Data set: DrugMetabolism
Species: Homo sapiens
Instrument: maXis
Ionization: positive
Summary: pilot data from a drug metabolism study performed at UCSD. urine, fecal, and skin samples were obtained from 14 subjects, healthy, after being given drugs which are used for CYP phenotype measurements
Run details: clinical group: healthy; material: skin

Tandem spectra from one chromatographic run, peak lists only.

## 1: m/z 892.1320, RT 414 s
99.0768|44,101.0932|52,117.0884|69,157.1203|64,159.1355|28,175.1322|88,186.1238|88,206.1384|24
215.1452|72,233.1752|63,244.1647|73,273.1891|100,302.2057|59,302.7154|26,331.2288|51,360.2492|38
389.2578|41,447.2986|64,505.3400|47,563.3760|48,621.4205|54,679.4576|40,680.4627|28,737.4996|38
738.5051|23,795.5392|49,853.5909|23,888.0985|41

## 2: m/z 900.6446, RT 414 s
99.0753|14,117.0895|12,149.0550|15,157.1142|17,175.1306|44,189.9837|13,215.1435|24,233.1755|15
244.1683|33,264.1780|19,301.1964|21,302.2063|19,331.7355|12,389.2562|42,447.2896|21,505.3268|24
563.3720|13,621.4265|23,679.4525|34,720.4954|12,737.5021|38,795.5479|20,853.5743|16,854.5894|14
892.1691|17,893.1562|19,897.6478|18,900.6448|100

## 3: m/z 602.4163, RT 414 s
115.0724|15,157.1195|24,162.0795|13,175.0699|10,177.0371|11,183.0316|10,186.1241|10,220.2193|9
227.1991|100,231.1461|9,233.1732|27,247.1627|9,311.2136|9,313.2110|11,319.1862|20,322.2055|10
328.6874|10,331.2083|16,351.2249|15,357.2006|9,380.7516|21,409.2716|23,409.3164|10,421.3103|13
429.2855|9,496.3297|11,496.8363|10,505.3270|11

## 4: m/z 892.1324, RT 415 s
99.0780|30,101.0932|56,115.0730|23,117.0882|74,157.1197|48,175.1320|71,186.1243|84,206.1376|33
215.1452|93,233.1759|53,244.1665|91,273.1875|100,302.2087|83,331.2290|53,360.2504|40,389.2635|44
418.2957|23,447.2931|46,505.3344|41,563.3721|46,621.4169|77,622.4255|25,679.4558|48,737.5019|38
738.5041|27,795.5466|34,888.1014|38,888.5933|29

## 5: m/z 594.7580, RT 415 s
81.0296|14,99.0778|11,108.0832|100,115.0731|16,117.0884|66,137.1045|16,157.0972|19,157.1255|26
166.1292|21,175.1358|30,186.1224|32,195.1452|20,195.8099|15,196.1118|10,196.1413|23,215.1501|23
233.1799|19,244.1776|16,291.2165|24,292.2209|13,302.2108|19,389.2554|14,433.2930|13,447.2884|12
455.2755|11,505.3297|18,561.3659|12,564.3990|11

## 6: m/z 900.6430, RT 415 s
115.0683|13,157.1019|20,175.1348|20,176.1363|14,186.1196|16,215.1456|16,244.1533|10,244.1738|10
273.6938|18,302.2010|10,331.2145|11,389.2570|22,447.3034|31,448.2914|12,505.3435|23,563.3806|25
564.3873|14,619.3905|11,621.4175|21,622.4330|10,680.4558|14,737.5022|18,738.5104|10,795.5420|22
853.5754|16,898.1768|13,899.1410|9,900.6514|100

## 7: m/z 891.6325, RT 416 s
99.0777|50,101.0934|50,115.0744|23,117.0890|55,157.1009|25,157.1209|37,175.1321|86,186.1235|85
215.1439|70,233.1738|38,244.1653|100,264.1790|23,273.1871|84,302.2093|77,302.7111|23,331.2286|54
360.2468|22,389.2571|37,447.2946|49,505.3327|44,563.3774|22,621.4192|33,679.4603|45,737.5051|49
795.5439|43,853.5817|31,888.1029|30,888.6028|25

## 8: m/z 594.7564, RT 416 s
79.0602|17,81.0258|30,87.0395|17,99.0769|64,108.0833|75,117.0899|63,137.1049|77,166.1281|66
175.1323|76,176.7905|26,186.1236|15,195.1477|40,195.8024|31,206.1361|13,215.1495|53,224.1678|28
233.1758|100,234.8341|29,291.2225|13,331.2299|26,389.2520|24,433.2963|14,447.2896|31,505.3357|34
506.3245|20,541.4176|17,563.3726|45,591.4892|14

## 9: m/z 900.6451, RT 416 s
99.0737|21,101.0942|13,115.0698|14,157.0968|10,175.1331|41,177.1160|12,186.1228|12,215.1480|16
233.1727|23,244.1705|18,273.1852|27,291.2119|10,302.7115|11,331.2367|13,371.2366|11,389.2567|24
447.2982|26,505.3256|13,563.3777|21,591.5419|11,621.4120|21,679.4623|27,691.7568|11,737.5030|17
795.5456|39,853.5822|15,898.1554|13,900.6459|100

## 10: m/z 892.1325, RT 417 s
99.0772|36,101.0927|34,115.0721|26,117.0876|79,157.1025|26,157.1192|29,175.1319|95,186.1227|100
215.1455|81,233.1760|43,244.1646|75,273.1863|79,291.2155|23,302.2084|70,302.7138|22,331.2295|45
360.2538|36,389.2672|42,447.2939|56,505.3340|28,563.3781|45,621.4253|42,679.4614|46,680.4633|21
737.5019|43,795.5421|43,853.5875|35,892.1292|25

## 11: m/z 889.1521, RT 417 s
81.0265|22,99.0763|20,101.0930|42,115.0690|27,117.0892|64,157.1019|36,157.1236|31,159.1360|24
175.1310|29,186.1252|64,215.1444|90,233.1751|38,244.1653|69,273.1864|92,291.2148|29,302.2076|100
331.2300|37,360.2531|31,389.2593|25,447.2906|33,505.3369|63,563.3850|44,621.4205|49,622.4224|25
679.4597|29,737.5037|70,795.5421|65,853.5787|21

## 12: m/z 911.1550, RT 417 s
99.0768|19,108.0823|17,115.0708|14,117.0888|57,137.1072|16,157.1197|22,175.1339|64,176.1348|15
215.1602|22,233.1757|100,262.1966|23,291.1611|13,291.2198|28,295.1638|15,320.7350|20,329.2388|16
349.2654|35,349.7677|13,407.2989|21,425.3137|17,639.4651|15,655.3551|14,657.4692|14,907.6224|17
907.7163|17,908.5930|16,909.0984|25,909.5928|38

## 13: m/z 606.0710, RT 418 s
101.0934|16,108.0807|18,117.0896|19,175.1307|25,203.0924|13,204.0892|11,213.7863|13,227.2002|100
228.2027|11,232.1077|13,251.8140|15,261.1298|23,262.1306|12,291.1895|12,291.2170|9,302.1813|9
319.1810|14,328.1829|10,328.6917|9,348.1949|10,357.2026|24,365.1363|23,386.2244|11,416.7444|16
468.8214|9,603.4216|14,603.4957|25,604.4901|13

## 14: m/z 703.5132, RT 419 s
87.0381|11,99.0765|11,108.0839|14,115.0737|16,117.0877|35,137.1037|7,161.0816|8,166.1282|11
173.1492|8,175.1308|61,176.1355|14,186.1270|10,195.1450|7,233.1747|40,251.1856|9,261.1300|7
283.2652|49,284.2717|11,291.2167|10,309.2277|7,337.0955|8,349.2555|13,351.2247|7,365.1363|100
366.1315|18,466.2882|8,473.8029|7,554.8746|7

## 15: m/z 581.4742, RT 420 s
97.0906|3,107.0381|3,108.0832|3,141.9854|3,151.1154|5,203.0104|3,208.0685|3,245.2258|4
253.2493|3,265.1487|4,269.1345|3,281.2487|5,285.0460|3,310.3295|3,337.1066|4,357.3139|3
391.0292|3,395.1143|6,411.3611|13,446.3598|3,558.0153|4,576.5460|3,578.6544|13,579.3645|4
579.4888|5,579.5410|4,579.6539|3,581.4764|100

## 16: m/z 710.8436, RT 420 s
108.0836|21,115.0727|20,117.0878|18,137.1062|11,166.1265|16,175.1344|14,186.1256|13,195.1500|8
215.1454|10,224.1700|10,233.1711|12,234.8324|10,243.1587|11,244.1696|12,253.1898|7,291.2069|9
365.1376|100,366.1386|23,371.2426|9,389.2563|10,483.3563|8,505.3339|9,621.4225|11,706.8237|13
707.1573|8,707.4921|10,707.5767|22,708.6035|9

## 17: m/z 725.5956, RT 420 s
100.0816|5,108.0838|6,117.0859|12,137.1043|6,157.1177|5,175.1347|10,195.1500|7,227.2062|4
233.1760|14,283.2665|5,310.2823|4,357.2050|5,411.3755|4,438.2855|5,467.8357|5,495.2584|5
506.3331|4,551.3260|5,607.3901|6,608.3958|9,609.3869|5,663.4576|17,664.4580|10,685.4319|5
718.1617|5,723.5191|7,723.5695|5,725.5891|100

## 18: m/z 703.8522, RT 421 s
99.0819|16,108.0839|65,115.0751|42,117.0888|100,137.1041|34,157.1211|40,166.1317|25,173.1165|11
173.1475|10,175.1311|75,176.1381|16,195.1510|11,204.1542|11,233.1788|53,252.1834|11,261.1352|12
283.2381|12,283.2651|57,284.2691|15,291.2184|20,365.1388|86,366.1411|19,367.2709|11,438.2902|19
464.2896|13,505.3327|12,524.3354|12,599.4388|14

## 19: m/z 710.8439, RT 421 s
81.0651|7,87.0351|7,99.0773|31,101.0923|10,108.0821|18,115.0736|13,117.0881|29,137.1041|19
166.1268|17,175.1327|31,195.1462|8,233.1749|21,244.1628|11,273.1870|13,291.2251|8,365.1384|100
366.1413|18,389.2488|8,448.2873|6,490.7226|8,505.3340|9,563.3866|10,693.4463|6,707.1525|28
707.5106|7,707.5837|27,707.8161|7,708.5798|19

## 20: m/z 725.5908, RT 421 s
108.0830|9,117.0852|6,137.1084|7,155.0828|4,174.0721|4,175.1314|12,202.0801|5,213.1171|5
215.1455|4,251.0415|4,363.9191|6,386.2205|7,409.7773|4,425.3919|4,438.3167|4,439.2013|6
465.8580|6,521.2698|4,551.3242|12,552.3344|7,607.3796|4,663.4557|18,663.5245|4,664.4551|13
722.6023|5,723.4678|6,723.5743|4,725.5876|100

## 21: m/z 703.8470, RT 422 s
87.0402|15,99.0781|35,102.1031|8,108.0836|29,115.0752|30,117.0886|92,137.1053|47,157.1218|20
159.1335|8,166.1249|31,175.1310|73,176.1348|14,195.1526|9,204.1554|18,224.1655|10,231.1597|9
233.1734|36,262.1930|13,271.1967|9,283.2638|44,284.2676|9,291.2162|9,309.2805|8,349.2573|9
365.1371|100,366.1429|13,425.3027|9,701.5450|8

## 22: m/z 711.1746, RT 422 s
81.0259|10,99.0779|13,108.0857|20,115.0743|9,117.0886|33,137.1046|29,157.1212|9,166.1258|11
175.1336|48,186.1247|24,195.1512|13,204.1580|8,215.1619|9,233.1764|27,243.1583|9,279.1977|10
287.1869|10,302.2177|9,302.7063|10,365.1351|100,366.1407|53,367.1405|11,387.2318|10,447.2953|8
679.4440|9,707.4910|19,707.5769|27,708.5961|14

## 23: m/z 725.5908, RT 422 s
108.0812|6,117.0872|6,157.0986|5,175.1302|16,176.1334|5,195.1533|5,232.1180|6,233.1740|7
290.1406|8,299.0775|4,306.2069|6,309.2815|6,335.1880|4,439.2095|10,495.2698|5,551.3242|7
561.3905|5,607.3726|6,607.3998|6,608.4006|10,646.8675|4,663.4547|14,664.4634|14,686.4344|6
723.5295|6,723.5709|17,723.8390|5,725.5911|100

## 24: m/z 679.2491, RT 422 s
283.2595|4,337.1041|43,338.1075|6,365.1361|100,366.1427|21

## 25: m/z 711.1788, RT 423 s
87.0416|15,99.0765|29,108.0822|59,115.0740|16,117.0893|19,137.1052|31,166.1285|15,175.1313|53
185.1187|13,186.1223|13,204.1542|13,215.1663|20,224.1692|20,233.1731|51,244.1664|13,273.1941|12
291.2226|21,365.1365|100,366.1405|57,389.2544|16,487.3350|13,563.3851|16,679.4673|24,707.5200|20
707.5743|26,708.4716|13,708.5839|30,709.5825|46

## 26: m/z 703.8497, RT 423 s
77.0549|7,108.0826|52,115.0728|28,117.0882|99,137.1056|12,157.1195|24,166.1297|22,173.1186|7
175.1311|100,176.1306|16,195.1560|12,233.1727|53,234.1713|11,255.2274|10,283.2672|22,284.2624|9
291.2120|26,305.8718|18,359.2093|7,365.1396|86,366.1393|14,367.2762|7,377.2369|7,411.3820|9
425.3125|7,483.3485|8,541.3968|10,599.4279|11

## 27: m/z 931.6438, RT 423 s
99.0732|4,175.1307|4,186.1229|9,187.1484|4,215.1471|4,263.1325|4,272.1831|4,273.1887|4
330.2234|4,389.2538|4,447.3242|5,487.3661|6,505.3425|8,561.3624|5,563.3829|4,619.4034|6
621.4282|7,679.4892|4,737.5095|5,795.5406|4,795.5734|4,893.4555|5,921.5815|4,927.6932|4
928.1483|5,929.1595|5,929.6548|12,931.6426|100

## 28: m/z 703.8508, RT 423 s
87.0409|12,99.0775|12,100.0803|9,101.0935|19,108.0838|64,115.0727|36,117.0884|100,137.1044|24
157.1236|36,160.1400|7,166.1265|40,175.1319|64,195.1472|8,215.1641|9,231.1590|7,233.1752|60
234.1771|13,283.2621|48,291.2142|23,309.2345|8,349.2549|10,350.2559|6,365.1370|88,366.1418|17
367.2689|10,407.2975|14,483.3564|10,621.4222|7

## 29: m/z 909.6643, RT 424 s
99.0776|18,108.0841|19,115.0718|30,117.0893|100,137.1049|42,157.1188|37,173.1142|16,175.1312|80
204.1552|25,233.1755|55,262.1974|29,273.2067|19,289.2068|14,291.2185|37,300.2224|12,309.2218|13
349.2594|21,349.7683|13,350.2622|15,358.2705|22,407.2970|15,436.3207|16,465.3774|13,483.3512|18
524.3881|12,599.4326|18,601.4767|13,657.4749|19

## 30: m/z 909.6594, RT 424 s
99.0770|32,101.0915|27,108.0827|31,115.0735|30,117.0875|29,137.1039|39,157.1225|34,159.1363|15
166.1270|31,173.1172|13,175.1327|92,195.1479|35,204.1529|45,231.1597|20,233.1740|100,262.1964|48
273.2040|14,291.2133|36,291.7208|16,320.2374|13,349.2631|23,358.2677|15,367.2711|13,407.2991|17
464.3316|13,465.3394|13,483.3445|16,541.3896|15
